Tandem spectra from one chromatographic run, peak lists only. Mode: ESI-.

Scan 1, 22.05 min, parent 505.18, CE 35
Mass	RelativeIntensity
161.05	1.000
221.02	0.836
179.06	0.603
280.94	0.469
459.25	0.402
325.17	0.399
263.06	0.327
460.75	0.187
448.96	0.179
322.95	0.138
486.55	0.132
343.43	0.118
442.41	0.108
306.08	0.098

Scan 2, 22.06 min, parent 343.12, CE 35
Mass	RelativeIntensity
178.91	1.000
180.07	0.599
160.96	0.195
112.96	0.183
142.98	0.170
118.87	0.167
144.02	0.165
326.15	0.109
130.92	0.099
162.12	0.078
119.85	0.067
150.03	0.065
215.20	0.056
113.82	0.052

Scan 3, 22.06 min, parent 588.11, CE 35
Mass	RelativeIntensity
344.07	1.000
437.12	0.587
323.16	0.262
545.09	0.171
345.16	0.116
210.95	0.105
438.19	0.097
476.22	0.059
546.27	0.043
362.27	0.040
305.05	0.032
324.09	0.031
193.02	0.026

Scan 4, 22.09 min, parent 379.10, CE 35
Mass	RelativeIntensity
343.17	1.000

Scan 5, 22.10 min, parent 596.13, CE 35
Mass	RelativeIntensity
461.12	1.000
505.29	0.353
328.12	0.276
210.95	0.216
347.05	0.131
506.10	0.054
193.06	0.037
267.07	0.030
443.08	0.025
560.41	0.024
329.24	0.022

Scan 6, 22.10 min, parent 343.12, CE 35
Mass	RelativeIntensity
178.98	1.000
179.96	0.562
143.00	0.168
113.04	0.156
118.99	0.154
144.00	0.151
160.86	0.119
150.01	0.095
131.82	0.082
214.91	0.080
120.03	0.078
181.15	0.066
163.01	0.049
254.03	0.045

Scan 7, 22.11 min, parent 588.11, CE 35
Mass	RelativeIntensity
344.07	1.000
437.11	0.525
323.12	0.216
545.12	0.174
211.00	0.123
345.15	0.110
438.20	0.078
362.22	0.045
476.19	0.041
305.13	0.029
570.43	0.025
192.95	0.022

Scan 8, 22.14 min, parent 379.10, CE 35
Mass	RelativeIntensity
343.13	1.000

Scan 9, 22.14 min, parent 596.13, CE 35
Mass	RelativeIntensity
461.15	1.000
328.11	0.293
505.27	0.227
211.07	0.169
347.19	0.141
192.98	0.074
346.59	0.038
506.24	0.036
267.12	0.024

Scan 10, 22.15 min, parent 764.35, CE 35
Mass	RelativeIntensity
720.41	1.000
635.37	0.801
746.42	0.299
504.44	0.206
591.41	0.133
444.36	0.130
702.35	0.110
460.33	0.096
462.50	0.091
617.43	0.077
488.23	0.062
239.10	0.048
257.21	0.037
331.28	0.035

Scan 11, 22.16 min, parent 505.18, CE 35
Mass	RelativeIntensity
221.09	1.000
325.24	0.999
161.00	0.825
178.90	0.587
450.12	0.356
459.13	0.328
322.33	0.286
262.94	0.263
486.88	0.240
477.88	0.195
181.07	0.174
341.07	0.166
445.24	0.160
437.78	0.160

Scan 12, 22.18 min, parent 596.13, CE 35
Mass	RelativeIntensity
461.20	1.000
328.08	0.240
211.03	0.149
347.19	0.119
505.19	0.101
193.01	0.044
329.11	0.034
267.11	0.022

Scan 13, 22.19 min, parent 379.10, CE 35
Mass	RelativeIntensity
343.15	1.000

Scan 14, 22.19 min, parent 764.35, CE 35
Mass	RelativeIntensity
720.50	1.000
635.39	0.643
746.37	0.471
591.46	0.262
444.43	0.210
504.29	0.181
460.39	0.147
702.31	0.116
276.27	0.104
506.44	0.068
462.41	0.065
257.14	0.053
375.33	0.047
334.38	0.047

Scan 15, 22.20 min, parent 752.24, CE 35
Mass	RelativeIntensity
734.36	1.000
670.30	0.118
688.20	0.113
716.32	0.061
501.37	0.040
703.02	0.038
743.51	0.034
458.16	0.024

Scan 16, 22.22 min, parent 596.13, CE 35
Mass	RelativeIntensity
461.16	1.000
328.13	0.279
210.96	0.178
462.23	0.147
347.07	0.126
193.00	0.062
267.07	0.046
329.15	0.043

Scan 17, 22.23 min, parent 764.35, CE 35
Mass	RelativeIntensity
720.35	1.000
635.42	0.436
746.57	0.326
444.37	0.292
591.42	0.175
460.44	0.141
702.36	0.136
504.25	0.104
617.45	0.088
462.41	0.072
745.97	0.070
257.11	0.055
334.11	0.052
506.38	0.050

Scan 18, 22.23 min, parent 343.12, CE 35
Mass	RelativeIntensity
178.96	1.000
180.05	0.509
142.96	0.298
160.96	0.197
118.97	0.179
144.01	0.117
112.85	0.107
150.10	0.093
325.92	0.090
113.99	0.073
131.01	0.073
300.18	0.069
327.01	0.065
298.26	0.061

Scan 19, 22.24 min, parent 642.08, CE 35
Mass	RelativeIntensity
531.20	1.000
624.15	0.904
544.16	0.903
562.29	0.742
530.11	0.621
599.12	0.542
399.12	0.424
385.11	0.356
322.46	0.300
398.12	0.289
625.32	0.240
337.14	0.234
336.20	0.185
384.16	0.182

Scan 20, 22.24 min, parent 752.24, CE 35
Mass	RelativeIntensity
734.25	1.000
688.30	0.128
670.33	0.083
716.21	0.066
722.23	0.052
458.27	0.034
704.40	0.031
569.32	0.028

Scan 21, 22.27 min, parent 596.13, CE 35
Mass	RelativeIntensity
461.19	1.000
328.09	0.306
211.05	0.196
347.08	0.149
462.27	0.138
193.00	0.064
329.23	0.034
267.19	0.029
348.14	0.022

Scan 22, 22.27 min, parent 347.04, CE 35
Mass	RelativeIntensity
210.97	1.000
328.25	0.175
329.23	0.098
259.09	0.054
311.03	0.054
150.92	0.042
241.05	0.026
211.95	0.024

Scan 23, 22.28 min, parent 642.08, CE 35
Mass	RelativeIntensity
624.19	1.000
544.24	0.740
531.19	0.659
530.13	0.655
562.26	0.587
399.06	0.479
398.08	0.353
322.15	0.331
599.02	0.294
385.12	0.241
305.16	0.229
384.15	0.228
273.04	0.175
433.27	0.150

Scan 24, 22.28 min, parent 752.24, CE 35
Mass	RelativeIntensity
734.35	1.000
670.33	0.095
688.38	0.080
716.28	0.061
704.29	0.060
458.36	0.030
722.31	0.026
587.39	0.026

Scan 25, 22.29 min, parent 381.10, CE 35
Mass	RelativeIntensity
343.20	1.000
345.20	0.100
344.21	0.039

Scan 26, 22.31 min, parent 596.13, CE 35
Mass	RelativeIntensity
461.14	1.000
328.10	0.333
211.05	0.209
347.10	0.158
462.20	0.144
193.03	0.057
329.17	0.056
267.20	0.037

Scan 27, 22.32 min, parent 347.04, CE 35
Mass	RelativeIntensity
210.97	1.000
328.20	0.197
193.02	0.051
150.98	0.043
259.13	0.042
316.21	0.041
241.20	0.039
329.25	0.039
284.23	0.031
298.27	0.031
311.07	0.023
260.22	0.022
302.96	0.021

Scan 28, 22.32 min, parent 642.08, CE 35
Mass	RelativeIntensity
624.16	1.000
562.28	0.934
530.16	0.812
544.16	0.725
531.22	0.679
398.12	0.617
399.11	0.436
384.96	0.397
322.16	0.343
599.25	0.295
384.09	0.281
323.09	0.269
336.30	0.252
563.19	0.193

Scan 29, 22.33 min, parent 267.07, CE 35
Mass	RelativeIntensity
135.04	1.000

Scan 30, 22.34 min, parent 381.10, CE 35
Mass	RelativeIntensity
343.15	1.000
345.20	0.143
344.19	0.033
245.07	0.026

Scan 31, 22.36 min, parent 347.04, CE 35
Mass	RelativeIntensity
211.02	1.000
328.14	0.157
329.14	0.063
259.23	0.056
192.93	0.035
316.31	0.030
241.26	0.028
150.99	0.025

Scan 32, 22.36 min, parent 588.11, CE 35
Mass	RelativeIntensity
344.06	1.000
437.22	0.604
323.07	0.186
211.02	0.099
570.23	0.082
436.62	0.077
305.11	0.075
545.31	0.065
476.18	0.056
458.31	0.055
569.46	0.048
244.23	0.046
496.78	0.046
377.43	0.043

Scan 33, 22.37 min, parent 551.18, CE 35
Mass	RelativeIntensity
505.26	1.000
533.29	0.080
283.13	0.057
510.73	0.050
507.45	0.049
281.20	0.038
369.08	0.038
532.26	0.030
420.15	0.020
272.05	0.020

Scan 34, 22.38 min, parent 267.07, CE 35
Mass	RelativeIntensity
134.94	1.000

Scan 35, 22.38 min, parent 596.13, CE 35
Mass	RelativeIntensity
462.17	1.000
461.17	0.500
210.99	0.238
329.12	0.236
328.18	0.229
463.12	0.171
347.16	0.104
192.99	0.095
212.01	0.081
348.17	0.076
193.78	0.028
444.14	0.028
579.55	0.023
330.17	0.020

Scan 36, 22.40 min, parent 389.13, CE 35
Mass	RelativeIntensity
343.20	1.000
370.34	0.072
371.25	0.032

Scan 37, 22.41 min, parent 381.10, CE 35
Mass	RelativeIntensity
343.16	1.000
344.19	0.094
345.18	0.074

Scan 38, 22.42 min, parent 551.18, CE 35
Mass	RelativeIntensity
505.20	1.000
369.18	0.099
533.07	0.076
248.28	0.063
453.11	0.063
532.41	0.056
514.99	0.043
490.13	0.041
368.26	0.034
237.07	0.024

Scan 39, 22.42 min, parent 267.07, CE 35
Mass	RelativeIntensity
134.93	1.000

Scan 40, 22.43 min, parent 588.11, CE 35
Mass	RelativeIntensity
344.14	1.000
437.15	0.713
323.14	0.220
570.22	0.193
569.49	0.144
578.57	0.108
211.14	0.099
544.03	0.099
438.21	0.074
496.20	0.074
476.25	0.063
369.00	0.062
551.40	0.059
305.21	0.052

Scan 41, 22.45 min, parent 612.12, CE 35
Mass	RelativeIntensity
461.19	1.000
344.17	0.773
211.04	0.193
347.04	0.169
267.15	0.067
343.15	0.058
476.30	0.045
306.25	0.037
329.21	0.029
193.01	0.029
603.03	0.020

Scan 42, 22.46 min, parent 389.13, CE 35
Mass	RelativeIntensity
343.28	1.000
370.28	0.129
371.12	0.094
191.01	0.052
277.13	0.045
130.13	0.026

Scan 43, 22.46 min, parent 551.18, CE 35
Mass	RelativeIntensity
505.30	1.000
368.99	0.084
532.65	0.084
422.94	0.061
504.45	0.053
534.42	0.051
479.84	0.049
488.45	0.034
515.59	0.029
292.97	0.026
520.00	0.025
461.30	0.024
453.59	0.024
434.14	0.021

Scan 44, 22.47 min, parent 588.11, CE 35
Mass	RelativeIntensity
344.07	1.000
437.18	0.987
570.38	0.291
322.43	0.179
546.24	0.158
497.20	0.148
569.50	0.123
544.54	0.118
323.24	0.087
476.06	0.087
545.47	0.068
471.24	0.067
304.79	0.063
507.26	0.060

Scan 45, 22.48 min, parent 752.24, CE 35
Mass	RelativeIntensity
735.24	1.000
734.26	0.357
671.32	0.130
717.39	0.100
689.26	0.091
670.33	0.078
688.35	0.057
723.32	0.034
459.33	0.028
716.43	0.027
704.61	0.024
677.86	0.023
708.56	0.021
502.25	0.020

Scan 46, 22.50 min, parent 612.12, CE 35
Mass	RelativeIntensity
461.16	1.000
344.13	0.945
211.03	0.248
347.18	0.216
266.97	0.076
193.06	0.071
362.19	0.044
476.18	0.031

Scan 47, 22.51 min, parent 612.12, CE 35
Mass	RelativeIntensity
344.09	1.000
461.13	0.878
211.04	0.284
462.22	0.181
347.18	0.143
345.11	0.130
193.01	0.061
267.23	0.051
329.18	0.049
362.18	0.032
370.85	0.021

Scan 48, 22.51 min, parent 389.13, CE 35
Mass	RelativeIntensity
343.18	1.000
370.18	0.114
191.02	0.063
345.08	0.053
299.26	0.052
371.35	0.041
372.26	0.027
321.20	0.027
361.97	0.025
365.82	0.023

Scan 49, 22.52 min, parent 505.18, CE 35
Mass	RelativeIntensity
487.07	1.000
160.94	0.829
178.94	0.702
325.15	0.657
221.01	0.594
459.29	0.468
484.15	0.460
461.21	0.457
263.09	0.307
495.83	0.296
449.78	0.282
496.65	0.273
415.27	0.269
428.83	0.264

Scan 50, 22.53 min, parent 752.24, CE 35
Mass	RelativeIntensity
735.37	1.000
734.33	0.208
671.31	0.116
717.17	0.060
723.41	0.049
689.56	0.041
570.26	0.037

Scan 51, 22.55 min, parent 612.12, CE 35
Mass	RelativeIntensity
461.23	1.000
344.09	0.829
347.17	0.234
210.95	0.223
192.96	0.056
267.09	0.050
476.23	0.039
329.22	0.035
362.17	0.021

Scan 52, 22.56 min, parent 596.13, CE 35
Mass	RelativeIntensity
461.13	1.000
328.15	0.302
211.05	0.211
505.21	0.129
347.17	0.108
193.00	0.079
506.36	0.060
267.05	0.059
328.99	0.043

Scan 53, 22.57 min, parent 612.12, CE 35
Mass	RelativeIntensity
461.12	1.000
344.08	0.967
211.02	0.322
462.18	0.187
347.14	0.180
345.16	0.151
193.05	0.070
267.18	0.053
329.14	0.044
362.25	0.034
476.14	0.027

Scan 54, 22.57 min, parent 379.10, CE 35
Mass	RelativeIntensity
343.20	1.000
267.19	0.039

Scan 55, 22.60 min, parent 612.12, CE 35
Mass	RelativeIntensity
461.16	1.000
344.06	0.868
210.98	0.234
347.02	0.196
462.17	0.184
345.15	0.122
193.02	0.068
267.08	0.038
329.14	0.028
348.18	0.026
476.16	0.024

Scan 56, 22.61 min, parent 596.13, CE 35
Mass	RelativeIntensity
461.21	1.000
328.08	0.286
505.28	0.224
347.10	0.211
210.98	0.139
460.60	0.081
192.99	0.055
506.19	0.046
267.11	0.036
573.21	0.029
329.09	0.022

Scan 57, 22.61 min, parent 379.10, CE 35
Mass	RelativeIntensity
343.13	1.000
267.21	0.039

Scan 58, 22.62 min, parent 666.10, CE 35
Mass	RelativeIntensity
648.22	1.000
586.18	0.852
422.13	0.599
384.95	0.597
568.16	0.508
554.38	0.410
456.13	0.382
323.03	0.252
531.22	0.245
360.18	0.242
273.08	0.202
623.22	0.183
398.18	0.171
440.20	0.130

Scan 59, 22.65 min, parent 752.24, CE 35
Mass	RelativeIntensity
734.27	1.000
688.32	0.120
670.25	0.115
716.28	0.055
722.13	0.037
501.41	0.034
458.17	0.034

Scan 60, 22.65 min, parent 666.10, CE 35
Mass	RelativeIntensity
648.09	1.000
586.23	0.772
422.15	0.657
568.17	0.433
385.07	0.404
456.20	0.353
554.26	0.329
530.92	0.254
623.23	0.209
360.23	0.196
323.14	0.178
305.07	0.175
585.60	0.103
398.03	0.098

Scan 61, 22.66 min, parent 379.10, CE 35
Mass	RelativeIntensity
343.15	1.000
267.12	0.043

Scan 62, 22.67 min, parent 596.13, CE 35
Mass	RelativeIntensity
461.19	1.000
328.04	0.308
505.25	0.303
347.19	0.162
506.34	0.119
211.04	0.118
192.84	0.071
577.10	0.063
578.05	0.055
267.17	0.050
551.59	0.042
460.53	0.036
329.06	0.024

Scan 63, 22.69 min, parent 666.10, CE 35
Mass	RelativeIntensity
648.24	1.000
586.27	0.776
422.14	0.615
323.09	0.460
385.11	0.422
554.17	0.352
568.29	0.330
305.17	0.255
456.16	0.250
360.11	0.206
647.62	0.192
531.13	0.182
398.23	0.108
273.12	0.107

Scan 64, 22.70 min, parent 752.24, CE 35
Mass	RelativeIntensity
734.27	1.000
688.29	0.114
670.36	0.082
716.20	0.036
704.31	0.033
722.38	0.024
569.20	0.021

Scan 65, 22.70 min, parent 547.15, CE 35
Mass	RelativeIntensity
529.21	1.000
511.25	0.578
382.08	0.044
400.01	0.041
372.32	0.021
284.21	0.020

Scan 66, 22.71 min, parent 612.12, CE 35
Mass	RelativeIntensity
462.15	1.000
344.09	0.644
345.10	0.587
461.17	0.441
211.05	0.265
463.23	0.165
346.12	0.153
348.14	0.149
212.05	0.112
347.12	0.092
193.01	0.053
267.16	0.042
596.31	0.041
195.10	0.030

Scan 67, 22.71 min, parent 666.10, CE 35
Mass	RelativeIntensity
569.18	1.000
649.23	0.279
648.54	0.253
587.30	0.229
422.19	0.209
440.28	0.205
398.12	0.193
386.03	0.167
454.33	0.150
324.35	0.119
419.16	0.118
321.93	0.117
360.29	0.105
531.08	0.103

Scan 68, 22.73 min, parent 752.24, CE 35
Mass	RelativeIntensity
734.26	1.000
688.22	0.121
670.24	0.118
716.30	0.067
569.19	0.039
722.36	0.028
458.36	0.026
704.34	0.025

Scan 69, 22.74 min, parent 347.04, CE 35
Mass	RelativeIntensity
211.06	1.000
329.25	0.131
328.27	0.105
150.85	0.059
249.27	0.033
310.75	0.026
231.13	0.024

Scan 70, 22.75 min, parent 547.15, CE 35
Mass	RelativeIntensity
529.23	1.000
511.21	0.544
382.02	0.050
400.09	0.039
294.20	0.025

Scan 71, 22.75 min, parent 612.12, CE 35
Mass	RelativeIntensity
462.17	1.000
345.14	0.590
344.08	0.498
461.15	0.349
211.02	0.217
346.08	0.119
348.09	0.115
347.06	0.112
463.32	0.096
212.05	0.065
194.21	0.063
596.05	0.055
192.88	0.047
268.17	0.036

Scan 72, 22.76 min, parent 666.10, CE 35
Mass	RelativeIntensity
569.31	1.000
649.18	0.715
648.09	0.546
422.17	0.535
586.13	0.511
587.30	0.510
385.11	0.407
456.23	0.342
323.09	0.320
554.18	0.312
360.02	0.299
568.53	0.289
305.08	0.231
273.05	0.224

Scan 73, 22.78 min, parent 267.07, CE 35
Mass	RelativeIntensity
134.99	1.000
237.06	0.742
249.14	0.026

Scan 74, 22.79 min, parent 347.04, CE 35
Mass	RelativeIntensity
211.03	1.000
328.26	0.169
150.99	0.052
311.21	0.051
302.45	0.035
193.07	0.033
329.23	0.031
279.28	0.028
249.17	0.022

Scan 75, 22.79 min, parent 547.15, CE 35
Mass	RelativeIntensity
529.32	1.000
511.27	0.599
528.67	0.060
400.14	0.049
382.12	0.046
498.30	0.024

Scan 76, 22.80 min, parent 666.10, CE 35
Mass	RelativeIntensity
569.15	1.000
649.20	0.618
648.12	0.394
587.25	0.348
422.21	0.324
586.19	0.310
385.08	0.257
568.13	0.182
456.11	0.164
305.01	0.150
554.26	0.142
360.13	0.105
361.04	0.098
323.14	0.094

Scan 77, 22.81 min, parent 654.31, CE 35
Mass	RelativeIntensity
636.40	1.000
567.42	0.353
458.23	0.286
605.76	0.246
592.31	0.141
376.41	0.121
310.33	0.107
420.33	0.103
606.55	0.084
438.29	0.082
637.44	0.081
206.12	0.080
215.08	0.073
624.38	0.065

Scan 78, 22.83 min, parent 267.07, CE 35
Mass	RelativeIntensity
237.05	1.000
135.06	0.983
249.12	0.043
193.11	0.022

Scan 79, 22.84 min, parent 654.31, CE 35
Mass	RelativeIntensity
636.37	1.000
567.35	0.532
592.52	0.385
420.21	0.205
605.74	0.161
458.31	0.159
489.23	0.157
586.11	0.132
376.48	0.125
215.04	0.111
310.23	0.109
438.32	0.107
624.52	0.098
587.29	0.078

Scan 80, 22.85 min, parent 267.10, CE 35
Mass	RelativeIntensity
237.15	1.000
134.95	0.796
193.12	0.031
249.01	0.026
180.01	0.022
223.11	0.020

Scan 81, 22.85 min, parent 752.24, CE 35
Mass	RelativeIntensity
735.36	1.000
734.32	0.601
671.40	0.090
716.40	0.061
688.33	0.053
717.39	0.045
689.21	0.044
458.25	0.036
569.20	0.026
670.26	0.023
705.39	0.022
687.48	0.020

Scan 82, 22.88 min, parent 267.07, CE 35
Mass	RelativeIntensity
237.16	1.000
135.05	0.631
193.06	0.024
249.14	0.022

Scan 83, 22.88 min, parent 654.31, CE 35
Mass	RelativeIntensity
636.29	1.000
592.43	0.373
567.33	0.247
458.38	0.247
438.32	0.207
376.49	0.137
215.11	0.128
605.68	0.117
310.34	0.114
420.29	0.109
392.33	0.080
206.16	0.056
224.00	0.050
624.50	0.038

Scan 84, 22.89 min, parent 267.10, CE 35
Mass	RelativeIntensity
237.17	1.000
134.95	0.650
249.14	0.026

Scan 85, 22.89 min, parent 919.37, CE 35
Mass	RelativeIntensity
821.42	1.000
663.42	0.223
877.41	0.135
534.41	0.133
645.39	0.074
901.57	0.064
803.41	0.061
804.42	0.052
902.55	0.048
782.50	0.031
797.40	0.023
517.28	0.021
764.49	0.021

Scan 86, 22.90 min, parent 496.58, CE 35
Mass	RelativeIntensity
441.33	1.000
478.11	0.836
421.54	0.341
479.16	0.262
306.16	0.234
333.96	0.230
285.20	0.199
461.11	0.188
480.45	0.165
487.86	0.154
467.06	0.147
449.93	0.144
359.86	0.140
473.89	0.139

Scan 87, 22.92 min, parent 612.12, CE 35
Mass	RelativeIntensity
461.25	1.000
344.13	0.929
267.18	0.736
211.04	0.237
347.08	0.181
576.29	0.100
460.54	0.086
268.23	0.080
237.23	0.072
343.02	0.070
193.01	0.066
594.18	0.046
329.28	0.045
529.27	0.043

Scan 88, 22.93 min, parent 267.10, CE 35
Mass	RelativeIntensity
237.07	1.000
134.96	0.484
249.14	0.023

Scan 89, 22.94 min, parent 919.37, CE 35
Mass	RelativeIntensity
821.47	1.000
663.31	0.339
534.34	0.232
804.62	0.115
877.35	0.081
902.42	0.067
803.31	0.063
645.49	0.053
901.41	0.037
779.46	0.032
777.62	0.029
782.50	0.027
646.49	0.025
900.66	0.021

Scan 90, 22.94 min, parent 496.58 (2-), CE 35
Mass	RelativeIntensity
914.26	1.000
915.40	0.513
859.24	0.253
429.26	0.204
665.29	0.160
460.26	0.088
421.74	0.076
458.07	0.072
745.26	0.066
211.08	0.053
689.07	0.052
896.35	0.052
405.90	0.051
467.26	0.043

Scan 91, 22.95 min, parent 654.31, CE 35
Mass	RelativeIntensity
637.42	1.000
593.16	0.504
568.48	0.406
636.21	0.401
458.29	0.321
438.58	0.227
459.38	0.220
587.42	0.193
567.32	0.190
421.26	0.172
624.13	0.163
310.33	0.143
477.64	0.113
215.09	0.111

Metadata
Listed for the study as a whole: food metagenome, blank sample
Mass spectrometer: LTQ-FT (Thermo Fisher Scientific)
Sample: food: Pork hum; organism: food metagenome
Title: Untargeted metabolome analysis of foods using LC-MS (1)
